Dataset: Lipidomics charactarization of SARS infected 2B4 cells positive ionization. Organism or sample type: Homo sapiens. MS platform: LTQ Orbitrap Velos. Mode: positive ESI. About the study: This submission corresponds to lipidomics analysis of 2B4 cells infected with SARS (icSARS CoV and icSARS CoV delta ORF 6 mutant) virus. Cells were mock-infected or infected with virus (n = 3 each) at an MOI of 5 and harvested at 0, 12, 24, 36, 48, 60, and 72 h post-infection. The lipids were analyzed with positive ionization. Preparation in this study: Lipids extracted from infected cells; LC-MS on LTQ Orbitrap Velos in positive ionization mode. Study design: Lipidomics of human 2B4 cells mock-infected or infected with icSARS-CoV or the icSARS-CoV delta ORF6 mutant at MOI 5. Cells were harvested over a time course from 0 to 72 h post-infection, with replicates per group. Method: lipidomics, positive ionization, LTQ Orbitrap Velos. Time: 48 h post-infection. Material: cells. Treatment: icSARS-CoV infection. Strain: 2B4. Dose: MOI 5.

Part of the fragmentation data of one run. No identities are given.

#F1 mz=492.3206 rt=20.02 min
strong (>30%): 135.022 184.014 209.075 324.199 325.169 327.174 437.239 455.362 475.293 476.312
medium (5-30%): 107.081 159.114 173.071 207.059 341.232 381.132 419.241 423.266 436.339 447.390 457.323
weak (<5%): 195.161

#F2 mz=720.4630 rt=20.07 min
strong (>30%): 184.022 637.421 655.488 684.398 702.433
medium (5-30%): 259.103 521.532 535.447 543.293 579.543 581.432 599.391 638.525 671.573 677.358 685.354 689.687 690.565 703.466
weak (<5%): 461.354 605.609 647.375

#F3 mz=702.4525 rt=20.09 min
strong (>30%): 184.072 295.116 443.168
medium (5-30%): 149.060 219.172 316.321 339.287 351.179 415.172 461.175 499.231 519.357 555.291
weak (<5%): 118.861 219.973 240.776 247.210 253.177 300.676 323.165 484.575 646.280

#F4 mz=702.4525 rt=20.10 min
strong (>30%): 517.191 555.296 573.231
medium (5-30%): 364.214 461.132 499.231 611.335 643.389 684.470 685.487
weak (<5%): 339.271 629.351 667.464

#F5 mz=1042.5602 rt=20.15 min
strong (>30%): 493.232 777.396 857.587
medium (5-30%): 289.127 573.306 1025.541
weak (<5%): 927.466

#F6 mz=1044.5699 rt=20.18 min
strong (>30%): 494.205 778.457 779.415 859.572 1026.457
medium (5-30%): 289.153 493.346 495.165 551.271 574.405 575.354 743.389 777.381 858.456 911.631 929.441 959.597 973.796 988.533 1008.583 1009.586 1027.671

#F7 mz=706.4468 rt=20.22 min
strong (>30%): 184.010 577.198 689.507
medium (5-30%): 184.981 521.300 559.447 580.415 615.386 633.424 671.441 688.395 706.445
weak (<5%): 291.200 525.429 565.594 608.670 661.677 663.423 669.962 670.723 676.093 678.429

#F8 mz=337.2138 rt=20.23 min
strong (>30%): 281.128
medium (5-30%): 301.263 319.257 320.282
weak (<5%): 302.271

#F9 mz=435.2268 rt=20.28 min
strong (>30%): 379.132
medium (5-30%): 323.078 361.129 417.222
weak (<5%): 305.078 379.735

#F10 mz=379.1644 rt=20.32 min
strong (>30%): 323.087 361.156
medium (5-30%): 251.032 267.051 305.099 309.053 319.165 343.146
weak (<5%): 165.062 333.155 347.184

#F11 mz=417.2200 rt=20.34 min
strong (>30%): 188.088 361.164 389.221 399.261
medium (5-30%): 119.040 120.037 129.039 157.060 165.001 189.076 206.108 288.238 297.129 305.092 311.138 315.163 329.140 335.225 343.154 347.158 375.158 398.440

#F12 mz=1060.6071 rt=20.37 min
strong (>30%): 819.441 833.443
medium (5-30%): 251.093 265.173 535.289 549.359 1043.545
weak (<5%): 327.250 777.443 779.319 793.395 1025.565 1042.575

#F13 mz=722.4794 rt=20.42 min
strong (>30%): 177.032 705.489
medium (5-30%): 291.185 662.476
weak (<5%): 221.041 335.320 704.471

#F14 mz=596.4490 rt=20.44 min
strong (>30%): 337.153
medium (5-30%): 237.053 281.091 338.185 414.236 578.340 579.317
weak (<5%): 293.135 455.325

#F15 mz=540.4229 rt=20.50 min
strong (>30%): 195.081 281.117 523.415 540.429
medium (5-30%): 358.207 522.414
weak (<5%): 138.989 149.071 151.095 167.083 304.251 492.443 496.398

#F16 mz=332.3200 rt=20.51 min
strong (>30%): 122.020 240.222 284.253 314.251
medium (5-30%): 74.086 91.058 261.190 270.222 313.215 315.146
weak (<5%): 88.058 118.067 235.230 271.322 275.254 276.131 288.278 296.320

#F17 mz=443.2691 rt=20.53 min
strong (>30%): 387.188 425.276
medium (5-30%): 288.247 369.179 386.239 388.168 424.325
weak (<5%): 270.275 289.254 316.168 317.202 331.107 368.239 373.168 407.366 426.244

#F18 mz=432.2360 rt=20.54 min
strong (>30%): 279.155 375.206 376.209
medium (5-30%): 179.067 249.144 261.145 270.278 280.158 321.238 331.222 332.225 349.233 350.236 403.315 404.319
weak (<5%): 320.146 361.239

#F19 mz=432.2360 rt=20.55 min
strong (>30%): 375.199 376.203
medium (5-30%): 279.118 280.127 289.247 320.910 361.207 362.209 403.324 404.309 414.252 415.221
weak (<5%): 270.328 331.215 413.444

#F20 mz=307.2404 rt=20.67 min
strong (>30%): 201.136 251.068
medium (5-30%): 145.041 195.067 289.180

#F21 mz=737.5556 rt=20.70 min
strong (>30%): 263.198 639.589 719.480 720.477
medium (5-30%): 184.094 291.204 477.406 495.543 552.567 596.562 607.448 625.353 663.527 677.580 681.408 691.268 693.430 694.500 701.427 702.431 707.538 728.558

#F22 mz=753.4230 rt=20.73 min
strong (>30%): 361.316 379.334 735.538 736.405
medium (5-30%): 339.967 362.256 364.331 392.256 393.251 655.528 723.482
weak (<5%): 365.235 612.536 717.604 718.463 719.504

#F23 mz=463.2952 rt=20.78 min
strong (>30%): 389.225 407.220 445.265
weak (<5%): 351.155

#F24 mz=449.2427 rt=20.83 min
strong (>30%): 393.180 449.240
medium (5-30%): 300.147 337.118 403.175 413.300
weak (<5%): 243.077 285.124 301.155

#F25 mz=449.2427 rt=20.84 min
strong (>30%): 393.139
medium (5-30%): 394.236 403.170 413.276 431.311
weak (<5%): 427.804

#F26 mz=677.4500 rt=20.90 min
strong (>30%): 617.438 660.428
medium (5-30%): 177.101 183.987 647.401 659.380
weak (<5%): 649.559

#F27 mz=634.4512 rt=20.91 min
strong (>30%): 616.433 617.463
medium (5-30%): 184.048 493.388 574.429 599.452 618.114
weak (<5%): 604.262

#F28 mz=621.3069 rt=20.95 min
strong (>30%): 565.262 621.308
medium (5-30%): 566.266
weak (<5%): 603.422 604.391

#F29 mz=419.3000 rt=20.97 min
strong (>30%): 203.105 204.136 363.170
medium (5-30%): 259.164 260.163 401.228
weak (<5%): 147.031 148.041 345.229 356.253

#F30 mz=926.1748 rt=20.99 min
strong (>30%): 552.122
medium (5-30%): 339.964 570.138 909.147
weak (<5%): 552.840 665.513

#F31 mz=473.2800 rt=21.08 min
strong (>30%): 311.138 389.234
medium (5-30%): 323.114 399.196 417.235 455.275
weak (<5%): 163.099

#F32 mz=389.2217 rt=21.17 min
strong (>30%): 315.160 332.248 333.145 371.219
medium (5-30%): 129.015 136.977 269.222 270.212 298.243 299.329 314.237 319.171 329.231 343.269 347.151 353.232 361.300 370.258 372.140
weak (<5%): 245.034 263.080 287.166

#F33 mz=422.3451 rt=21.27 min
strong (>30%): 405.277
medium (5-30%): 126.988 144.989 163.019 180.020 366.250 387.261 404.225
weak (<5%): 369.262 379.277 386.271 405.909

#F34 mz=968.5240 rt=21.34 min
strong (>30%): 703.348 857.481 951.594
medium (5-30%): 289.046 419.190 475.274 493.253 573.358 704.229 817.496 835.544 853.368 933.627 950.643
weak (<5%): 569.315 705.464 741.490 759.482 908.662 910.595 924.580

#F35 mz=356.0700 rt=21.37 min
strong (>30%): 180.047 192.057 266.936 267.949 300.128 337.273 338.300
medium (5-30%): 164.059 177.090 193.067 283.122 299.133 320.254 328.223 339.214
weak (<5%): 227.087 285.068 285.988 327.170 340.117 341.140

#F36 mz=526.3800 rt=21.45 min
strong (>30%): 507.422 508.398
medium (5-30%): 184.063 185.059 270.282 271.290

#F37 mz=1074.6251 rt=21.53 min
strong (>30%): 833.475
medium (5-30%): 265.131 549.316 1057.631

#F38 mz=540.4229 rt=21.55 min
strong (>30%): 281.118 358.185 522.375
medium (5-30%): 167.024 195.078 225.068 253.092 270.223 304.253 496.393 523.344
weak (<5%): 115.002 237.123 256.203 286.221 492.429

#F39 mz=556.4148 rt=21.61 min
strong (>30%): 270.230 297.149
medium (5-30%): 270.894 374.209 415.292 538.331 539.391
weak (<5%): 197.035 241.071 286.242 500.364

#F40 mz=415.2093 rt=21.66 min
strong (>30%): 119.035
medium (5-30%): 126.964 132.999 270.220 277.042 295.050 397.234
weak (<5%): 247.059 279.082 359.165

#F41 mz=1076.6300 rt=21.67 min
strong (>30%): 834.508 835.459
medium (5-30%): 265.107 549.445 550.298 551.411 833.552 836.103 1058.645 1059.533
weak (<5%): 266.173 611.391

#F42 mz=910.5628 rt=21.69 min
strong (>30%): 509.225 650.561 725.443 763.463 781.499 819.491 837.521
medium (5-30%): 282.993 628.618 649.585 707.395 836.732 875.546 892.672 893.584
weak (<5%): 259.144 284.116 599.445 617.565 627.775 823.469 874.643

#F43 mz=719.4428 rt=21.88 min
strong (>30%): 176.119 340.186 488.238
medium (5-30%): 184.072 219.173 232.181 267.121 312.106 322.177 323.182 368.169 414.165 432.175 470.227 526.290 544.300
weak (<5%): 237.111 278.186 460.157 516.218 582.349 600.361

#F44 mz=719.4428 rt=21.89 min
strong (>30%): 544.301
medium (5-30%): 478.151 488.228 516.228 534.168 600.344 656.397
weak (<5%): 366.180 368.141 590.120

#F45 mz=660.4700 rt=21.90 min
strong (>30%): 184.072 251.126 252.130 307.189 308.192
medium (5-30%): 219.173 220.177 253.132 309.195 351.205 352.207 364.256 400.183 401.186 513.312
weak (<5%): 95.085 149.059 163.111 315.226 365.257 456.246 457.251

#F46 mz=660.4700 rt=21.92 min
strong (>30%): 530.333 531.327 587.359
medium (5-30%): 184.025 474.264 475.250 513.330 529.326 537.264 569.474 586.357 625.449 630.433 642.488 643.427
weak (<5%): 512.306

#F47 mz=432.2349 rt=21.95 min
strong (>30%): 171.137 172.140 233.149 279.192 315.227 316.231 385.306
medium (5-30%): 147.079 245.150 246.153 270.278 273.220 298.307 303.228 329.243 330.247 331.223 349.266 361.235 362.237 386.307 414.078

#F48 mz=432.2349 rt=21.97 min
strong (>30%): 147.056 273.218 414.265 415.228
medium (5-30%): 171.114 172.211 279.186 315.187 316.234 320.904 322.931 329.254 330.207 349.250 361.295 362.303 369.275 376.227 385.385 386.294 387.359 413.338

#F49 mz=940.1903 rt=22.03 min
strong (>30%): 566.165
medium (5-30%): 339.942 584.137 923.060

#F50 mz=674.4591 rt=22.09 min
strong (>30%): 184.072 267.121
medium (5-30%): 215.088 251.126 307.189 323.183 415.173 433.183 527.301 596.925 598.928 657.899 658.895
weak (<5%): 165.055 216.090 221.115 471.233 597.929 656.019

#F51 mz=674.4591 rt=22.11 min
strong (>30%): 489.208 545.262
medium (5-30%): 601.274 655.930 656.537 657.411
weak (<5%): 183.999 433.188 527.255 583.503 639.443 644.680

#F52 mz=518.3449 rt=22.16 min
strong (>30%): 262.229 462.250 500.421 501.334
medium (5-30%): 280.196 315.203 377.270 389.219 429.308 435.423 444.401 445.356 458.758 459.369 461.252 472.165 482.377 483.363 488.543 499.364 507.717 509.113

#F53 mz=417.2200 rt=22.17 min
strong (>30%): 361.119 389.226
medium (5-30%): 129.033 297.097 311.117 347.132 375.167 399.238 417.222
weak (<5%): 119.054 121.055 323.119 361.746

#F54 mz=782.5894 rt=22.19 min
strong (>30%): 184.022 723.524 764.476
medium (5-30%): 315.162 408.433 445.341 529.416 597.688 599.554 604.587 627.621 628.660 641.624 724.385 726.579 746.611 747.487 765.498
weak (<5%): 282.299 407.325 600.696 605.709

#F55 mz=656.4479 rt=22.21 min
strong (>30%): 259.168
medium (5-30%): 596.927
weak (<5%): 95.085 119.085 597.937

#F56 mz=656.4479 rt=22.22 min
strong (>30%): 259.107 583.288 621.403 639.389
medium (5-30%): 273.987 471.177 527.197 565.368 638.303
weak (<5%): 292.041 377.168 600.379

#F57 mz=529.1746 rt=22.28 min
strong (>30%): 473.272 511.982
medium (5-30%): 155.059 339.943 387.264 388.244 455.285 510.423
weak (<5%): 456.365 472.320

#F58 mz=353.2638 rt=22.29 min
strong (>30%): 271.133 297.159 335.261 336.289 353.267
medium (5-30%): 203.097 241.111 255.211 269.113 279.108 283.158 307.269 309.263 311.265 317.294 325.189
weak (<5%): 165.192 215.050 229.159 233.189 287.320 334.296

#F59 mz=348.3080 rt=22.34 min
strong (>30%): 348.311
medium (5-30%): 90.063 112.952 154.843 173.926 245.735 292.080 292.118 320.887 331.260

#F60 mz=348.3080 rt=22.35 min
strong (>30%): 151.051 152.038 278.162 286.305 330.233 331.332
medium (5-30%): 89.104 132.990 134.006 260.283 277.210 279.075 285.208 288.172 291.201 292.160 293.185 302.341 312.299 313.224
weak (<5%): 222.070 305.168
